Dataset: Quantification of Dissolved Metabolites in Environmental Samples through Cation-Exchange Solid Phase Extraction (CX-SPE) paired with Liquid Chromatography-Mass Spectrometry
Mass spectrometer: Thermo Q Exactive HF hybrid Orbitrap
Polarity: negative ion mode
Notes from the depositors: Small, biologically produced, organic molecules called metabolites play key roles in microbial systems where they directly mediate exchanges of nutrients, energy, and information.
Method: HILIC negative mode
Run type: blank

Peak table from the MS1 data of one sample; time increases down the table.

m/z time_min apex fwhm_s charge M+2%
242.105 5.57 3.7e4 34 - -
258.922 5.59 5.7e4 68 - -
176.082 5.59 5.5e4 60 - -
227.146 5.59 5.3e4 9 - -
112.039 5.59 5.2e4 13 - -
140.046 5.59 4.2e4 13 - -
207.050 5.59 3.7e4 14 - -
261.114 5.60 4.1e4 9 - -
155.035 5.62 6.0e4 17 - -
197.083 5.62 4.7e4 44 - -
158.072 5.64 7.5e4 34 - -
202.991 5.64 5.2e4 45 - -
134.972 5.64 4.3e4 12 - -
167.053 5.65 1.5e5 18 - -
167.836 5.65 7.7e4 24 - -
170.082 5.65 4.2e4 30 - -
226.010 5.67 5.6e4 53 - -
228.070 5.67 4.4e4 52 - -
100.003 5.67 4.3e4 37 - -
143.107 5.68 2.0e5 219 - -
133.040 5.68 1.0e5 19 - -
119.024 5.68 8.8e4 14 - -
212.017 5.68 7.5e4 123 - -
241.085 5.68 5.0e4 21 - -
93.019 5.68 4.6e4 8 - -
182.047 5.68 4.2e4 19 - -
226.073 5.68 4.0e4 12 - -
111.008 5.68 3.8e4 33 - -
110.939 5.68 3.8e4 68 - -
159.067 5.70 3.3e5 8 - -
147.067 5.70 3.1e5 21 - -
122.035 5.70 2.6e5 4 - -
146.072 5.70 1.7e5 8 - -
175.062 5.70 1.7e5 8 - -
198.078 5.70 1.5e5 14 - -
162.078 5.70 1.4e5 9 - -
173.083 5.70 1.3e5 14 - -
160.051 5.70 1.0e5 11 - -
199.073 5.70 7.5e4 45 - -
227.105 5.70 5.8e4 42 - -
188.057 5.70 5.7e4 34 - -
230.105 5.70 4.3e4 16 - -
110.035 5.72 3.1e5 8 - -
65.997 5.72 2.6e5 6 - -
95.024 5.72 2.3e5 8 - -
111.055 5.72 2.3e5 8 - -
96.056 5.72 2.2e5 18 - -
177.078 5.72 2.1e5 8 - -
138.066 5.72 2.1e5 8 - -
108.056 5.72 2.0e5 17 - -
108.019 5.72 1.9e5 8 - -
149.046 5.72 1.8e5 8 - -
121.040 5.72 1.6e5 24 - -
123.067 5.72 1.6e5 16 - -
134.071 5.72 1.4e5 10 - -
97.040 5.72 1.4e5 18 - -
67.029 5.72 1.4e5 7 - -
161.046 5.72 1.1e5 8 - -
125.035 5.72 9.7e4 8 - -
165.077 5.72 9.7e4 31 - -
76.987 5.72 9.4e4 6 - -
94.040 5.72 8.1e4 8 - -
98.035 5.72 7.7e4 8 - -
110.043 5.72 6.7e4 17 - -
179.057 5.72 5.4e4 8 - -
138.030 5.72 5.3e4 21 - -
150.030 5.72 5.0e4 6 - -
176.057 5.72 4.9e4 18 - -
139.050 5.72 4.6e4 25 - -
99.044 5.72 4.3e4 24 - -
269.249 5.72 4.2e4 80 - -
66.009 5.73 2.3e5 6 - -
69.008 5.73 1.1e5 5 - -
104.024 5.73 9.4e4 6 - -
79.029 5.73 7.1e4 7 - -
137.046 5.73 5.2e4 16 - -
68.024 5.73 4.6e4 8 - -
161.083 5.75 1.2e5 32 - -
212.132 5.75 7.6e4 112 - -
260.130 5.75 5.4e4 24 - -
147.031 5.75 5.2e4 11 - -
140.046 5.75 5.1e4 13 - -
112.051 5.75 4.7e4 10 - -
146.046 5.75 4.0e4 6 - -
186.078 5.76 2.8e5 9 - -
90.009 5.76 2.5e5 23 - -
61.116 5.76 2.0e5 10 - -
144.056 5.76 1.8e5 9 - -
172.062 5.76 1.6e5 9 - -
162.067 5.76 1.5e5 16 - -
89.013 5.76 1.4e5 18 - -
174.078 5.76 1.3e5 12 - -
190.073 5.76 1.2e5 24 - -
119.060 5.76 1.2e5 24 - -
185.082 5.76 1.2e5 34 - -
200.094 5.76 1.1e5 19 - -
216.089 5.76 1.0e5 9 - -
184.062 5.76 9.4e4 11 - -
146.035 5.76 9.2e4 21 - -
210.078 5.76 8.4e4 25 - -
134.864 5.76 8.0e4 53 - -
164.082 5.76 7.6e4 24 - -
224.093 5.76 7.4e4 21 - -
115.029 5.76 7.2e4 22 - -
61.027 5.76 6.3e4 12 - -
211.276 5.76 6.2e4 27 - -
212.878 5.76 6.0e4 9 - -
117.045 5.76 5.4e4 28 - -
243.100 5.76 5.4e4 6 - -
191.057 5.76 4.9e4 21 - -
252.101 5.76 4.4e4 10 - -
109.941 5.76 4.2e4 44 - -
137.071 5.76 4.2e4 16 - -
136.862 5.76 3.9e4 49 - -
200.057 5.76 3.8e4 17 - -
61.001 5.78 2.2e5 8 - -
239.105 5.78 7.7e4 10 - -
265.148 5.78 7.7e4 31 - -
151.062 5.78 6.7e4 17 - -
142.040 5.78 6.6e4 17 - -
61.005 5.78 6.4e4 17 - -
312.012 5.78 6.1e4 40 - -
125.899 5.78 5.2e4 18 - -
201.998 5.78 4.3e4 17 - -
183.004 5.79 2.3e5 14 - -
191.009 5.79 1.5e5 25 - -
101.023 5.79 9.4e4 81 - -
162.959 5.79 5.5e4 8 - -
87.008 5.81 1.8e5 171 - -
227.143 5.81 7.0e4 14 - -
156.066 5.81 6.9e4 107 - -
197.999 5.81 5.0e4 26 - -
121.059 5.81 4.3e4 18 - -
164.035 5.82 2.8e5 35 - -
167.053 5.82 1.3e5 12 - -
107.060 5.84 7.5e4 20 - -
110.071 5.84 7.4e4 93 - -
120.045 5.86 8.4e4 15 - -
127.947 5.86 7.1e4 13 - -
326.188 5.86 4.1e4 92 - -
132.867 5.87 1.3e5 79 - -
228.205 5.87 4.1e4 24 - -
79.956 5.89 2.3e5 78 - -
152.071 5.89 5.7e4 88 - -
131.035 5.90 3.2e5 11 - -
135.067 5.90 1.7e5 10 - -
93.008 5.90 1.6e5 7 - -
189.078 5.90 1.6e5 7 - -
198.078 5.90 1.5e5 10 - -
116.024 5.90 1.5e5 9 - -
141.001 5.90 1.4e5 33 - -
202.073 5.90 1.1e5 10 - -
188.094 5.90 8.2e4 33 - -
133.059 5.90 8.1e4 20 - -
95.060 5.90 5.5e4 8 - -
179.057 5.90 4.8e4 15 - -
154.061 5.90 4.0e4 6 - -
116.034 5.90 3.8e4 21 - -
225.089 5.92 1.0e5 7 - -
156.056 5.92 9.9e4 16 - -
158.046 5.92 9.6e4 24 - -
160.062 5.92 8.2e4 7 - -
92.032 5.92 7.5e4 44 - -
191.057 5.92 5.4e4 5 - -
218.105 5.92 4.8e4 38 - -
93.045 5.92 4.8e4 40 - -
149.083 5.92 4.6e4 38 - -
215.129 5.93 6.9e4 37 - -
61.027 5.95 7.6e4 13 - -
201.089 5.95 5.2e4 26 - -
146.046 5.95 5.2e4 8 - -
182.047 5.95 4.3e4 8 - -
167.053 5.97 1.0e5 8 - -
183.067 5.98 1.2e5 41 - -
61.017 5.98 1.1e5 7 - -
228.089 5.98 8.4e4 39 - -
174.067 5.98 8.3e4 18 - -
204.089 5.98 8.2e4 11 - -
237.090 5.98 6.9e4 38 - -
230.105 5.98 6.4e4 12 - -
134.059 5.98 6.3e4 37 - -
215.010 5.98 5.0e4 65 - -
200.057 5.98 4.7e4 14 - -
247.061 5.98 3.8e4 5 - -
130.930 6.00 3.7e4 8 - -
214.081 6.01 2.5e5 21 - -
101.060 6.03 1.7e5 426 - -
157.086 6.03 4.5e4 139 - -
61.010 6.03 3.8e4 9 - -
91.039 6.04 6.2e4 31 - -
65.997 6.06 2.4e5 8 - -
110.024 6.06 1.0e5 116 - -
74.024 6.06 9.7e4 16 - -
187.073 6.06 5.5e4 16 - -
144.056 6.08 1.8e5 7 - -
108.039 6.08 6.4e4 23 - -
150.030 6.08 5.9e4 17 - -
122.035 6.12 2.9e5 7 - -
95.024 6.12 2.7e5 4 - -
99.019 6.12 2.6e5 4 - -
